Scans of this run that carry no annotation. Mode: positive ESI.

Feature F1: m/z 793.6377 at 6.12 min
[184.0744, 18];
[185.0798, 1];
[608.5444, 1];
[608.5723, 2];
[624.4973, 2];
[624.5205, 1];
[651.5269, 1];
[652.5281, 3];
[706.5377, 100];
[706.5980, 2];
[735.5640, 10]

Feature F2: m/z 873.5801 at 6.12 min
[125.0067, 3];
[184.0744, 33];
[185.0793, 6];
[574.5001, 3];
[599.4836, 2];
[603.5297, 3];
[605.5254, 4];
[613.5557, 100];
[613.6005, 2];
[688.6337, 11];
[772.5522, 2];
[791.6402, 2];
[815.5696, 11];
[870.9343, 3]

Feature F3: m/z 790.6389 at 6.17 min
[184.0732, 5];
[264.2683, 1];
[265.2516, 1];
[339.2892, 1];
[341.3048, 1];
[352.2845, 2];
[603.6206, 1];
[605.5472, 100];
[649.5168, 7];
[732.5512, 31];
[790.6478, 5]

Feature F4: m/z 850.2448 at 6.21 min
[184.0756, 100];
[355.0666, 25];
[371.1033, 24];
[445.1280, 27];
[605.5471, 30];
[606.5547, 57];
[665.5472, 60];
[732.5421, 31];
[733.5527, 75];
[790.5021, 23];
[791.5618, 47];
[792.5676, 28];
[832.6639, 31];
[850.2556, 95]

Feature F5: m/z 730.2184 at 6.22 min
[125.0001, 2];
[184.0733, 100];
[185.0755, 11];
[308.2953, 31];
[310.3098, 8];
[532.5076, 6];
[548.5433, 2];
[550.5175, 8];
[568.5303, 2];
[589.5147, 4];
[604.5132, 2];
[711.5833, 2];
[712.5724, 24]

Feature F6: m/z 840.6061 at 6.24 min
[341.3055, 1];
[655.5632, 100];
[699.5317, 14];
[782.5657, 7]

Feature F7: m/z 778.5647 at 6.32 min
[184.0741, 14];
[579.5330, 17];
[581.4912, 2];
[593.5422, 6];
[599.4978, 5];
[603.5350, 2];
[605.5483, 7];
[606.5557, 2];
[623.5025, 8];
[637.5183, 7];
[720.5540, 9];
[733.5580, 2];
[758.5674, 9];
[778.5688, 100]

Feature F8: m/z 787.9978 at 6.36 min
[184.0735, 12];
[185.0788, 2];
[186.0807, 1];
[339.3030, 1];
[352.2811, 1];
[506.2950, 1];
[603.5339, 100];
[782.5595, 4]

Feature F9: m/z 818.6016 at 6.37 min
[184.0726, 9];
[185.0757, 1];
[264.2701, 2];
[620.5356, 2];
[631.5638, 13];
[632.5671, 20];
[633.5713, 100];
[638.5483, 3];
[649.5154, 2];
[677.5406, 6];
[759.5737, 8];
[760.5754, 54];
[800.6031, 10]

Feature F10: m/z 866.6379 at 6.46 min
[184.0734, 7];
[341.3036, 2];
[395.3537, 1];
[606.6062, 1];
[622.6143, 1];
[624.6187, 2];
[681.5801, 100];
[725.5474, 8];
[767.5372, 1];
[786.6719, 2];
[808.5811, 65]

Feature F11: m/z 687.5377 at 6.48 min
[59.0634, 5];
[298.2507, 1];
[299.2534, 1];
[311.2635, 2];
[376.2639, 2];
[390.2897, 1];
[422.3927, 4];
[499.4276, 19];
[537.4799, 1];
[538.4915, 1];
[546.4922, 2];
[611.4816, 13];
[629.4971, 5];
[687.5388, 100]

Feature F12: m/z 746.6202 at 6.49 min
[125.0006, 6];
[184.0734, 100];
[265.2718, 5];
[285.2432, 12];
[311.2591, 31];
[313.2747, 38];
[339.2903, 13];
[548.5300, 10];
[549.4874, 82];
[566.5407, 12];
[567.4975, 23];
[605.5432, 10];
[728.5926, 36];
[744.1850, 9]

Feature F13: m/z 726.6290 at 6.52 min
[252.2687, 10];
[264.2689, 60];
[282.2788, 7];
[300.2891, 5];
[339.2876, 4];
[340.2910, 4];
[341.2970, 2];
[388.2562, 2];
[534.5229, 16];
[546.5234, 100];
[548.5407, 20];
[564.5335, 37];
[585.5153, 10];
[724.2722, 3]

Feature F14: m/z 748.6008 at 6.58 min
[131.0858, 1];
[184.0738, 8];
[185.0764, 3];
[266.2849, 5];
[279.2685, 6];
[354.2793, 2];
[364.2617, 61];
[384.0530, 1];
[385.2734, 100];
[438.2983, 2];
[508.2820, 10];
[607.5077, 37];
[730.5159, 6];
[746.1421, 2]

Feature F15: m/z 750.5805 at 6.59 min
[184.0739, 7];
[361.2744, 35];
[363.2882, 6];
[364.2620, 31];
[365.2648, 27];
[366.2673, 15];
[385.2736, 35];
[386.2777, 67];
[387.2829, 70];
[390.2770, 22];
[509.2877, 4];
[510.2919, 5];
[609.5220, 100];
[732.5255, 8]

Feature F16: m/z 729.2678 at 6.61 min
[252.2677, 1];
[264.2690, 23];
[265.2709, 13];
[282.2752, 2];
[519.5316, 2];
[530.5297, 4];
[531.5323, 10];
[533.5482, 2];
[548.5397, 10];
[549.5432, 37];
[566.5514, 2];
[567.5553, 7];
[710.5911, 12];
[711.5944, 100]

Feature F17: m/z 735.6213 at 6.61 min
[125.0003, 5];
[184.0733, 100];
[185.0762, 29];
[606.5564, 2];
[733.2231, 6]

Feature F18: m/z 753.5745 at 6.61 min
[262.2508, 4];
[263.2608, 4];
[363.2838, 3];
[364.2746, 4];
[391.2834, 3];
[392.2855, 4];
[570.5213, 66];
[572.5352, 6];
[573.5443, 16];
[591.5518, 8];
[610.5303, 8];
[612.5332, 25];
[638.5640, 4];
[694.5107, 100]

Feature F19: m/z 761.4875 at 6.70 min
[86.0983, 4];
[125.0004, 11];
[166.0629, 2];
[184.0733, 100];
[184.8574, 5];
[184.9630, 6];
[185.0754, 37];
[496.3383, 4];
[497.3420, 5];
[505.3473, 2];
[578.5215, 3];
[759.1594, 19]

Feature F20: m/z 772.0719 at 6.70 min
[184.0727, 89];
[263.2544, 11];
[313.2747, 14];
[337.2709, 13];
[573.5400, 20];
[575.5001, 24];
[591.5594, 22];
[599.4991, 10];
[723.4864, 16];
[753.6067, 64];
[754.6052, 17];
[760.5857, 97];
[761.5865, 100];
[772.0707, 31]

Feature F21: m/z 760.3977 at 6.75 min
[86.0980, 5];
[125.0003, 12];
[166.0631, 3];
[184.0730, 100];
[184.8587, 10];
[184.9660, 6];
[185.0652, 8];
[185.1687, 7];
[478.3265, 3];
[496.3394, 10];
[504.3444, 4];
[522.3547, 2];
[577.5184, 4];
[758.1584, 26]

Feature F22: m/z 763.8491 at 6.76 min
[124.9995, 4];
[184.0734, 100];
[185.0763, 46];
[186.0778, 36];
[187.0805, 5];
[761.1547, 6]

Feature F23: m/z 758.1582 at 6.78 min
[184.0728, 100];
[185.0764, 3];
[264.2679, 2];
[339.2900, 5];
[480.3049, 4];
[560.5374, 5];
[578.5507, 6];
[726.5431, 6];
[740.6024, 16];
[756.1459, 2]

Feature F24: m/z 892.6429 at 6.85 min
[184.0732, 16];
[589.5482, 6];
[632.6296, 57];
[650.6421, 100];
[652.5394, 4];
[707.5963, 39];
[760.5797, 9];
[761.5889, 55];
[792.6649, 6];
[793.5426, 3];
[794.6760, 23];
[812.6957, 62];
[834.5970, 91];
[892.6334, 98]

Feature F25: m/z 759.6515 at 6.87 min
[124.9996, 2];
[184.0734, 100];
[185.0762, 5];
[264.2700, 2];
[265.2725, 1];
[549.5427, 2];
[560.5367, 2];
[561.5426, 7];
[578.5551, 2];
[579.5525, 8];
[605.5445, 2];
[741.6045, 29]

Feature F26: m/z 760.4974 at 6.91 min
[86.0985, 5];
[125.0006, 12];
[166.0633, 3];
[184.0734, 100];
[184.8577, 7];
[184.9631, 6];
[185.0668, 5];
[185.1687, 5];
[478.3286, 2];
[496.3402, 8];
[504.3433, 4];
[577.5189, 4];
[758.1585, 21]

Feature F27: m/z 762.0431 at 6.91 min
[86.0981, 2];
[125.0005, 5];
[184.0736, 100];
[185.0767, 23];
[186.0783, 2];
[385.2735, 2];
[759.1561, 3]

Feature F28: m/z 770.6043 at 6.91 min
[184.0736, 16];
[262.2521, 1];
[341.3049, 2];
[342.3067, 3];
[343.3090, 1];
[572.5411, 1];
[590.5459, 1];
[627.5346, 4];
[628.5349, 6];
[629.5411, 45];
[655.5688, 1];
[752.6024, 5];
[762.5964, 1];
[770.5943, 100]

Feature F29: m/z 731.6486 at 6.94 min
[184.0736, 22];
[266.2853, 2];
[267.2874, 2];
[284.2954, 8];
[285.2978, 6];
[302.3067, 2];
[303.3103, 1];
[533.5478, 4];
[550.5552, 16];
[551.5585, 72];
[568.5659, 21];
[569.5687, 100];
[713.6034, 3]

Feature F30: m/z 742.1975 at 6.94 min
[184.0756, 6];
[264.2687, 15];
[278.2834, 4];
[421.2691, 4];
[532.5408, 2];
[544.5448, 9];
[546.5696, 3];
[562.5560, 35];
[580.5623, 7];
[601.5097, 13];
[627.5341, 30];
[724.6063, 100];
[725.4771, 3];
[725.5197, 5]

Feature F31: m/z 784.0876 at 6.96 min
[184.0730, 100];
[185.0767, 7];
[574.5508, 7];
[578.5294, 5];
[586.5512, 32];
[600.5043, 10];
[604.5717, 21];
[724.4902, 7];
[724.5287, 5];
[725.4938, 7];
[741.4659, 5];
[760.5643, 6];
[762.6020, 5];
[766.6174, 69]

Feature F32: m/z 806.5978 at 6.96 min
[184.0738, 27];
[262.2529, 21];
[264.2698, 3];
[280.2658, 2];
[608.5763, 12];
[610.5917, 2];
[626.5851, 47];
[627.5335, 4];
[644.5966, 9];
[651.5360, 4];
[665.5555, 3];
[748.5837, 3];
[786.5972, 3];
[788.6381, 100]

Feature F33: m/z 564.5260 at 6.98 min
[250.2491, 5];
[262.2531, 56];
[264.2708, 6];
[265.2715, 1];
[280.2620, 14];
[284.2946, 1];
[284.3112, 1];
[516.4981, 6];
[528.5070, 15];
[528.5159, 3];
[546.5233, 100]

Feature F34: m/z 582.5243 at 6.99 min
[211.2063, 1];
[229.2167, 1];
[245.2287, 1];
[263.2340, 3];
[283.2276, 2];
[285.2422, 44];
[311.2574, 24];
[337.2736, 47];
[339.2865, 2];
[545.7159, 1];
[547.4711, 100];
[565.4791, 9]

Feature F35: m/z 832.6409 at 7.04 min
[184.0735, 20];
[603.5272, 2];
[604.5363, 12];
[627.5345, 2];
[633.5815, 7];
[647.5936, 4];
[649.5169, 24];
[652.5944, 5];
[745.5602, 9];
[772.5176, 6];
[773.5044, 19];
[773.5431, 4];
[774.5953, 100];
[814.6869, 3]

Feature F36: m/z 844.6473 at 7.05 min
[184.0737, 4];
[352.2841, 1];
[659.5955, 100];
[786.5990, 32]

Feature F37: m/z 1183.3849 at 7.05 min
[289.1532, 11];
[614.3353, 12];
[937.1038, 25];
[937.6135, 11];
[1050.1886, 17];
[1087.6694, 13];
[1120.3513, 33];
[1120.6934, 58];
[1123.7192, 9];
[1173.2628, 15];
[1173.7520, 10];
[1177.7036, 10];
[1178.0345, 11];
[1183.3835, 100]

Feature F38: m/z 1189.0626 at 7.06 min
[289.1512, 6];
[937.1130, 6];
[1050.1901, 6];
[1087.3342, 5];
[1087.6761, 7];
[1120.3551, 22];
[1120.6919, 30];
[1123.7266, 8];
[1139.7046, 6];
[1173.2509, 5];
[1178.0334, 6];
[1183.3816, 56];
[1183.7148, 100];
[1189.0625, 5]

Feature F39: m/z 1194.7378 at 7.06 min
[1050.6838, 5];
[1087.6622, 5];
[1120.3545, 18];
[1120.6952, 26];
[1123.7408, 6];
[1139.6953, 5];
[1173.2622, 4];
[1173.7728, 6];
[1177.7028, 6];
[1183.3820, 68];
[1183.7155, 100];
[1189.0474, 7];
[1189.3932, 17];
[1194.7285, 7]

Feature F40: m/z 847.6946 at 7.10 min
[184.0729, 19];
[339.2873, 3];
[660.6006, 10];
[661.6022, 8];
[662.6074, 40];
[706.5825, 9];
[728.5448, 2];
[746.5748, 1];
[746.6108, 2];
[760.5815, 100];
[788.6003, 1];
[789.6060, 12]

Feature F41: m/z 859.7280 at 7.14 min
[88.1130, 2];
[184.0746, 2];
[490.2740, 17];
[592.5605, 3];
[635.5343, 3];
[673.6105, 8];
[674.6141, 100];
[754.6224, 10];
[758.5416, 2];
[760.5843, 3];
[772.6133, 2];
[776.5938, 2];
[799.5287, 2];
[859.7269, 34]

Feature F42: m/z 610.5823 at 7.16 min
[59.0630, 2];
[252.2682, 9];
[264.2676, 43];
[282.2795, 5];
[312.2600, 4];
[313.2650, 3];
[338.2780, 4];
[339.2801, 3];
[562.5551, 12];
[574.5528, 30];
[575.4912, 24];
[592.5649, 100];
[593.5013, 5];
[610.5794, 46]

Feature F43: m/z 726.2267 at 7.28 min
[337.2697, 3];
[337.2839, 9];
[339.2911, 100];
[388.2568, 35];
[708.5195, 4]

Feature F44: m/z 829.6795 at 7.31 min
[102.1285, 2];
[184.0738, 15];
[339.2897, 10];
[390.2774, 6];
[587.5280, 3];
[605.5552, 3];
[667.6367, 3];
[728.5545, 40];
[730.5549, 3];
[746.6071, 2];
[769.5191, 3];
[771.6065, 23];
[811.6915, 3];
[829.6773, 100]

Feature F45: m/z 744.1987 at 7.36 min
[184.0740, 71];
[265.2616, 3];
[480.3391, 4];
[588.5461, 3];
[589.5408, 8];
[603.5345, 100];
[629.5514, 12];
[726.6033, 4];
[742.2151, 7]

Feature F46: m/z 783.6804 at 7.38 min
[262.2524, 7];
[263.2578, 4];
[264.2694, 11];
[265.2719, 7];
[573.5778, 2];
[584.5785, 2];
[585.5798, 12];
[587.5944, 2];
[602.5865, 7];
[603.5886, 38];
[621.5983, 5];
[642.5724, 1];
[764.6354, 1];
[765.6418, 100]

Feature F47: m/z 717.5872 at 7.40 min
[280.3006, 4];
[281.3029, 4];
[293.2839, 4];
[294.2876, 4];
[325.2737, 5];
[326.2776, 5];
[339.2901, 84];
[340.2938, 100];
[378.2769, 44];
[379.2806, 45];
[462.2959, 4];
[463.3026, 5];
[576.5420, 46];
[699.5510, 7]

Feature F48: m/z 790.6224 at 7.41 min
[86.0980, 1];
[125.0005, 1];
[184.0734, 24];
[185.0764, 12];
[186.0779, 6];
[262.2541, 1];
[264.2691, 3];
[605.5490, 2];
[610.5885, 2];
[612.6032, 1];
[628.6000, 1];
[788.0994, 3];
[790.6200, 100]

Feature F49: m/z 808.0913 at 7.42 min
[252.2693, 1];
[262.2532, 5];
[264.2692, 17];
[282.2803, 2];
[598.5895, 2];
[610.5907, 15];
[612.6033, 3];
[628.6009, 49];
[646.6110, 8];
[790.6522, 100]

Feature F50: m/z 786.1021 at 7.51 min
[125.0013, 3];
[184.0737, 100];
[185.0771, 3];
[284.2928, 3];
[285.2988, 2];
[587.5931, 2];
[604.6030, 8];
[605.6055, 48];
[606.6082, 6];
[622.6106, 11];
[623.6163, 64];
[624.6197, 8];
[767.6490, 6];
[768.6500, 4]

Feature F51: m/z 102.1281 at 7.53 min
[58.0689, 3];
[60.0483, 64];
[60.0849, 29];
[61.0767, 1];
[74.0982, 2];
[84.0856, 1];
[102.1299, 100]

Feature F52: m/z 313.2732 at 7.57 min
[57.0736, 5];
[71.0930, 2];
[81.0844, 2];
[91.0562, 26];
[95.0892, 2];
[109.1007, 2];
[149.0226, 35];
[205.0898, 9];
[239.0704, 2];
[239.2371, 5];
[295.2184, 2];
[296.1941, 2];
[296.2330, 2];
[313.2744, 100]

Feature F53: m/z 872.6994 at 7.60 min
[184.0734, 4];
[687.6277, 100];
[814.6326, 18]

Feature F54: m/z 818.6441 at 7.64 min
[184.0738, 5];
[264.2691, 6];
[265.2726, 4];
[602.5868, 5];
[603.5907, 24];
[620.5984, 5];
[621.5971, 27];
[633.5829, 7];
[639.6130, 4];
[731.5760, 10];
[760.5803, 23];
[783.6514, 100];
[801.6620, 64];
[818.6522, 51]

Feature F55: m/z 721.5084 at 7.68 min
[59.0634, 5];
[124.9945, 1];
[184.0729, 22];
[185.0753, 3];
[580.5236, 1];
[602.5070, 2];
[602.5438, 1];
[606.5517, 19];
[620.5952, 1];
[721.5024, 100]

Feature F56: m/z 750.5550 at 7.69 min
[88.1139, 6];
[184.0742, 12];
[185.0771, 3];
[186.0762, 3];
[339.2837, 2];
[361.2691, 3];
[387.2897, 1];
[390.2757, 1];
[444.2394, 2];
[571.5575, 2];
[579.5430, 2];
[609.5185, 2];
[748.2681, 1];
[750.5559, 100]

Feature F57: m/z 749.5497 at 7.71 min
[184.0734, 100];
[185.0773, 22];
[339.2760, 3];
[339.2968, 15];
[340.2965, 6];
[443.2272, 16];
[480.2942, 13];
[584.2398, 4];
[589.5475, 5];
[593.8804, 5];
[608.5468, 10];
[608.5850, 6];
[728.0270, 9];
[749.5484, 80]

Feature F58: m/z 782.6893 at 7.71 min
[252.2708, 7];
[264.2700, 47];
[282.2812, 3];
[356.3529, 5];
[389.3057, 3];
[390.3118, 5];
[391.3126, 4];
[393.2970, 2];
[590.5883, 14];
[602.5882, 100];
[604.6022, 19];
[620.5973, 34];
[641.5815, 10];
[780.1578, 3]

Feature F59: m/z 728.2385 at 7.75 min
[135.1165, 2];
[292.2992, 3];
[305.2815, 2];
[308.2923, 2];
[339.2893, 100];
[390.2783, 46];
[392.3020, 1];
[462.2945, 5];
[587.5388, 35];
[710.5106, 2];
[710.5358, 4]

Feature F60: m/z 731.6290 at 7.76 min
[294.3168, 9];
[295.3202, 8];
[307.3012, 10];
[308.3031, 12];
[339.2898, 100];
[340.2936, 100];
[392.2929, 83];
[393.2968, 89];
[462.2986, 12];
[463.3029, 14];
[589.5556, 8];
[590.5579, 83];
[713.5663, 15];
[729.2400, 5]

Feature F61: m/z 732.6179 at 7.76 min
[295.3201, 5];
[308.3024, 7];
[339.2904, 68];
[340.2939, 100];
[341.2970, 65];
[392.2933, 36];
[393.2967, 59];
[394.2996, 38];
[463.3005, 8];
[464.3050, 6];
[589.5526, 5];
[590.5569, 9];
[591.5636, 75];
[714.5682, 10]

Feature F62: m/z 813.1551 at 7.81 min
[125.0003, 5];
[184.0733, 100];
[264.2688, 9];
[265.2722, 9];
[266.2756, 3];
[614.6128, 6];
[630.6154, 3];
[631.6197, 6];
[632.6224, 19];
[633.6275, 3];
[650.6364, 3];
[794.6758, 50];
[795.6756, 24];
[811.0846, 8]

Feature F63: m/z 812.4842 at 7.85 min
[264.2694, 12];
[265.2725, 11];
[266.2759, 4];
[612.6054, 2];
[613.6105, 5];
[614.6133, 12];
[630.6165, 7];
[631.6212, 16];
[632.6238, 39];
[649.6295, 2];
[650.6368, 9];
[792.6656, 2];
[793.6714, 9];
[794.6741, 100]

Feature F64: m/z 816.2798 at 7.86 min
[125.0009, 3];
[184.0739, 100];
[185.0769, 26];
[186.0777, 14];
[636.6188, 2];
[654.6376, 3];
[797.6750, 5];
[798.6750, 9];
[814.0792, 3]

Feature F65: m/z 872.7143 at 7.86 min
[184.0736, 15];
[352.2844, 1];
[605.6033, 2];
[687.6262, 91];
[767.6552, 4];
[785.6635, 3];
[813.6816, 3];
[814.6821, 46];
[872.7114, 100]

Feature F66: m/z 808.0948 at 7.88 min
[184.0725, 13];
[262.2549, 41];
[387.2928, 29];
[388.2904, 27];
[392.2921, 10];
[415.3196, 16];
[416.3292, 18];
[628.5962, 100];
[646.6146, 70];
[666.5788, 29];
[667.5898, 22];
[749.6243, 21];
[790.6338, 15];
[808.0953, 11]

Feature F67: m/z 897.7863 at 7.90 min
[184.0714, 4];
[207.9983, 4];
[264.2696, 6];
[612.6132, 4];
[630.6129, 12];
[630.6388, 5];
[690.6427, 4];
[712.6265, 19];
[792.6733, 46];
[796.6631, 6];
[810.6793, 23];
[839.6358, 4];
[839.6932, 17];
[897.7816, 100]

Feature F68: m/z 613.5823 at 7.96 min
[311.2574, 1];
[312.2626, 1];
[313.2745, 23];
[314.2779, 23];
[339.2898, 22];
[340.2935, 28];
[341.3067, 1];
[342.3092, 1];
[577.5148, 2];
[578.5224, 100];
[596.5327, 7]

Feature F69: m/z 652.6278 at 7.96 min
[237.2222, 4];
[264.2687, 6];
[353.2697, 25];
[355.2843, 18];
[379.2853, 18];
[381.3011, 100];
[407.3144, 6];
[409.3319, 2];
[547.4711, 49];
[575.5049, 34];
[604.6024, 3];
[616.6066, 9];
[634.6292, 42];
[635.5270, 5]

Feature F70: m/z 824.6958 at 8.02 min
[184.0740, 2];
[252.2686, 1];
[264.2679, 16];
[278.2838, 8];
[282.2790, 1];
[614.6232, 2];
[626.6208, 15];
[628.6334, 3];
[644.6305, 43];
[662.6412, 6];
[683.5925, 9];
[806.6832, 100];
[824.6867, 52]

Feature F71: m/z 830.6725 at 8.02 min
[631.6215, 8];
[632.6204, 31];
[633.5850, 7];
[633.6345, 26];
[648.6245, 13];
[649.6298, 23];
[650.6351, 100];
[651.6461, 70];
[666.6351, 10];
[667.6347, 31];
[668.6454, 94];
[772.6169, 7];
[812.6859, 86];
[813.6979, 98]

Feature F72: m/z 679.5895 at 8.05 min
[59.0631, 16];
[263.2385, 23];
[379.2847, 38];
[380.2893, 43];
[381.2944, 80];
[382.3019, 95];
[407.3130, 36];
[407.3354, 12];
[408.3139, 76];
[573.4679, 12];
[573.4835, 17];
[574.4909, 100];
[602.5208, 54];
[661.6326, 34]

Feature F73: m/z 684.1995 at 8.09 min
[147.0634, 2];
[207.0310, 1];
[221.0852, 5];
[267.0002, 4];
[267.0192, 1];
[281.0481, 3];
[325.0031, 2];
[341.0181, 22];
[355.0680, 12];
[359.0311, 1];
[400.9872, 3];
[429.0858, 32];
[489.0518, 2];
[684.2023, 100]

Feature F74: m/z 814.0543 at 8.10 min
[86.0977, 1];
[125.0003, 3];
[184.0734, 100];
[264.2688, 4];
[265.2715, 2];
[615.6261, 3];
[632.6324, 4];
[633.6362, 25];
[650.6449, 4];
[651.6448, 25];
[795.6847, 26];
[811.0854, 3]

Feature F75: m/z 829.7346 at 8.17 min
[252.2692, 4];
[264.2686, 13];
[265.2718, 10];
[282.2794, 2];
[618.6163, 3];
[619.6202, 13];
[630.6169, 13];
[631.6193, 43];
[633.6364, 9];
[648.6276, 15];
[649.6299, 62];
[667.6418, 8];
[810.6794, 2];
[811.6817, 100]

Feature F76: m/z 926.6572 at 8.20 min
[184.0736, 8];
[448.3452, 6];
[508.3663, 9];
[843.6622, 1];
[866.6383, 7];
[868.6775, 100];
[926.6649, 33]

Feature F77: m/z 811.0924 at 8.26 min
[184.0733, 18];
[252.2648, 8];
[264.2682, 64];
[421.3697, 21];
[618.6100, 10];
[630.6164, 100];
[632.6367, 25];
[648.6229, 14];
[648.6422, 16];
[669.6196, 23];
[751.5247, 12];
[792.6736, 45];
[794.6635, 13];
[794.6962, 9]

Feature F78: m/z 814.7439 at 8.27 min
[184.0742, 11];
[264.2693, 12];
[265.2729, 12];
[266.2764, 5];
[614.6256, 2];
[615.6268, 5];
[616.6309, 14];
[618.6442, 2];
[632.6347, 7];
[633.6369, 15];
[634.6395, 43];
[652.6534, 8];
[795.6884, 2];
[796.6904, 100]

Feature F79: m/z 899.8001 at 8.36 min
[88.1141, 3];
[184.0740, 8];
[264.2679, 5];
[602.6159, 1];
[614.6190, 6];
[632.6349, 18];
[650.6377, 3];
[714.6449, 7];
[794.6838, 49];
[812.6909, 25];
[816.6414, 2];
[839.6979, 3];
[841.7114, 43];
[899.7971, 100]

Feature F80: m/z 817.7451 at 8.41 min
[125.0004, 5];
[184.0736, 100];
[185.0765, 45];
[186.0780, 17];
[635.6529, 3];
[636.6542, 3];
[637.6580, 7];
[653.6593, 4];
[654.6653, 5];
[655.6680, 12];
[799.6949, 12];
[815.0884, 9]

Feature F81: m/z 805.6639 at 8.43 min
[184.0739, 8];
[185.0769, 1];
[661.6191, 1];
[662.6158, 21];
[663.6143, 20];
[664.6221, 100];
[690.6467, 5];
[747.6030, 1]

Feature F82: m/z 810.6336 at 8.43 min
[184.0720, 2];
[264.2680, 4];
[390.2774, 2];
[392.2919, 6];
[419.3508, 20];
[421.3620, 3];
[612.6028, 2];
[627.5331, 3];
[630.6177, 8];
[648.6317, 2];
[669.6156, 8];
[751.5201, 2];
[792.6668, 18];
[810.6269, 100]

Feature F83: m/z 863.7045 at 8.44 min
[184.0705, 1];
[680.6302, 10];
[690.6485, 1];
[762.6083, 1];
[776.6401, 1];
[804.6191, 22];
[805.6443, 2];
[805.6916, 1];
[846.6955, 1];
[860.9553, 1];
[863.6975, 100]

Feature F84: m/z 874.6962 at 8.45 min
[184.0735, 12];
[185.0774, 1];
[352.2838, 1];
[635.6503, 1];
[636.6535, 1];
[653.6648, 2];
[654.6619, 3];
[677.6583, 3];
[689.6423, 100];
[694.6714, 1];
[695.6702, 5];
[815.7028, 5];
[816.6955, 64];
[857.7284, 8]

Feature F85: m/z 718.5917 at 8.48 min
[184.0730, 6];
[282.2784, 93];
[308.2944, 4];
[339.2885, 94];
[419.3170, 12];
[421.3304, 25];
[423.3430, 11];
[577.5175, 15];
[599.5004, 31];
[603.5336, 22];
[700.5186, 7];
[701.5357, 3];
[701.5728, 9];
[718.5897, 100]

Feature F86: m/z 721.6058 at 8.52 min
[59.0637, 13];
[184.0735, 3];
[340.2985, 1];
[341.2964, 1];
[580.5437, 1];
[602.5421, 1];
[604.6163, 1];
[605.5428, 1];
[606.5547, 38];
[703.5109, 1];
[703.6746, 1];
[704.5304, 2];
[721.6059, 100]

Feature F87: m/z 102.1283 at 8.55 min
[53.0051, 1];
[57.0736, 1];
[58.0681, 4];
[59.8989, 1];
[60.0479, 51];
[60.0844, 33];
[61.0682, 1];
[72.0830, 1];
[74.0992, 3];
[84.0842, 1];
[102.1295, 100]

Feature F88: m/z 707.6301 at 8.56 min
[263.2370, 3];
[264.2409, 2];
[407.3143, 48];
[408.3193, 59];
[409.3300, 39];
[410.3345, 49];
[435.3471, 2];
[436.3494, 2];
[574.4875, 4];
[601.5150, 13];
[602.5211, 100];
[672.5612, 2];
[690.5739, 14];
[705.3481, 2]

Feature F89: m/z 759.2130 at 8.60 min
[184.0744, 26];
[185.0778, 5];
[281.0498, 12];
[282.0507, 14];
[339.2947, 10];
[367.3083, 7];
[416.0438, 5];
[420.3099, 5];
[429.1035, 5];
[430.0988, 7];
[504.1072, 4];
[605.5459, 4];
[742.5264, 12];
[759.2203, 100]

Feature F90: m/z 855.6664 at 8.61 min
[146.9821, 1];
[184.0732, 15];
[504.3487, 2];
[661.6255, 1];
[683.5926, 10];
[714.6473, 15];
[807.5850, 14];
[808.5816, 1];
[837.6968, 1];
[844.6757, 100];
[845.6782, 15];
[846.6924, 3];
[855.6674, 46]

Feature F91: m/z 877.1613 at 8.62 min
[184.0737, 3];
[504.3488, 11];
[505.3534, 4];
[562.4221, 5];
[588.4307, 3];
[661.6180, 3];
[687.6409, 4];
[691.6451, 10];
[692.6477, 6];
[706.9938, 3];
[818.6705, 7];
[819.6722, 3];
[866.6690, 3];
[877.1581, 100]

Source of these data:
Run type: pooled QC
Dataset: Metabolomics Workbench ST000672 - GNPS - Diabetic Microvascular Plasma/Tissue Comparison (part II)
